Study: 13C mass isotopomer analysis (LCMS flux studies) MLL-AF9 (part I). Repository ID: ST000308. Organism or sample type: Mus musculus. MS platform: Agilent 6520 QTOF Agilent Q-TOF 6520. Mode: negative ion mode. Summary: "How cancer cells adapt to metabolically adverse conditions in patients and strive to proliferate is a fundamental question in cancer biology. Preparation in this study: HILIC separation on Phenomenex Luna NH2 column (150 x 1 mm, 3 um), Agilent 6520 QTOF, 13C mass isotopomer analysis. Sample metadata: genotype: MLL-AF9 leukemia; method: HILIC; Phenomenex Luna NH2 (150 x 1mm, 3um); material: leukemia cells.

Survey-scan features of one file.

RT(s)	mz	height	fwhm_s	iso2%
1754	772.202	2.5e3	39	-
1754	830.448	1.7e3	16	-
1754	829.160	1.2e3	21	-
1755	678.473	3.6e3	116	-
1755	703.511	1.4e3	161	-
1756	923.189	1.6e3	59	-
1756	681.483	1.5e3	77	-
1756	331.104	1.5e3	73	-
1756	735.237	1.4e3	29	-
1757	773.187	2.9e3	10	-
1757	677.497	1.8e3	57	-
1757	1031.195	1.6e3	50	-
1757	826.551	1.4e3	38	-
1758	971.228	4.0e3	45	-
1758	981.277	1.7e3	34	91
1758	211.078	1.4e3	38	-
1759	770.195	2.9e3	54	-
1760	643.432	2.4e3	72	-
1761	631.472	1.9e3	97	-
1761	774.181	1.6e3	10	-
1761	601.515	1.2e3	22	-
1762	771.199	4.1e3	61	-
1763	572.480	1.6e3	218	-
1765	293.175	2.2e3	77	-
1766	647.465	1.3e3	55	-
1767	581.515	1.3e3	114	-
1767	330.918	1.3e3	28	-
1767	644.436	1.2e3	78	-
1770	470.256	1.2e3	13	-
1771	762.564	2.6e3	63	-
1771	603.296	1.4e3	58	-
1771	339.198	1.3e3	83	-
1772	784.248	2.5e3	45	-
1772	359.117	2.0e3	58	-
1772	271.152	1.2e3	12	-
1773	774.156	1.4e3	64	-
1773	525.314	1.2e3	11	-
1774	923.526	1.7e3	38	-
1775	783.246	3.9e3	46	-
1775	517.272	2.5e3	50	-
1775	737.207	2.2e3	29	-
1776	840.563	3.3e3	45	-
1776	785.245	2.8e3	40	35
1776	738.211	1.8e3	37	-
1777	862.634	1.7e3	50	-
1777	937.496	1.5e3	40	-
1778	921.524	2.9e3	37	-
1778	345.084	2.3e3	27	-
1779	739.205	1.7e3	31	-
1780	366.266	1.5e3	41	-
1781	525.139	1.3e3	101	-
1782	271.156	1.3e3	20	-
1782	903.305	1.3e3	37	-
1782	261.055	1.3e3	78	-
1783	525.318	1.7e3	54	-
1784	365.263	5.0e3	65	-
1785	329.287	2.4e3	68	-
1785	846.614	1.7e3	11	-
1785	765.544	1.3e3	36	-
1786	445.229	1.6e3	45	-
1788	903.299	1.4e3	12	-
1789	326.035	1.7e3	41	-
1789	211.077	1.5e3	13	-
1790	236.173	1.2e3	11	-
1791	466.148	2.2e3	9	-
1792	330.918	1.3e3	38	-
1793	598.540	3.8e3	106	-
1793	854.274	1.3e3	33	-
1794	274.050	1.4e3	47	-
1794	601.514	1.4e3	69	-
1795	780.483	1.2e3	10	-
1798	770.547	4.1e3	320	-
1798	742.529	2.1e3	122	-
1798	329.091	1.2e3	35	-
1799	345.091	2.4e3	7	-
1799	141.016	1.4e3	120	-
1803	741.526	5.6e3	143	-
1803	891.589	5.2e3	56	-
1803	441.257	2.2e3	9	-
1804	1043.246	1.4e3	68	-
1804	681.487	1.3e3	31	-
1805	666.597	1.4e3	23	-
1805	423.090	1.4e3	56	-
1806	519.256	1.4e3	10	-
1806	631.480	1.3e3	23	-
1807	893.252	1.4e3	35	-
1808	679.476	2.0e3	24	-
1809	762.554	3.6e3	85	-
1809	593.256	1.5e3	32	-
1809	1102.339	1.5e3	30	64
1810	211.080	1.4e3	18	-
1811	345.085	2.3e3	12	-
1811	466.155	2.2e3	13	-
1811	325.182	2.1e3	46	-
1811	1041.246	1.3e3	70	-
1812	1101.334	2.0e3	30	-
1813	718.537	1.3e3	161	-
1814	643.437	1.3e3	7	-
1814	236.174	1.2e3	11	-
1815	345.091	2.1e3	35	-
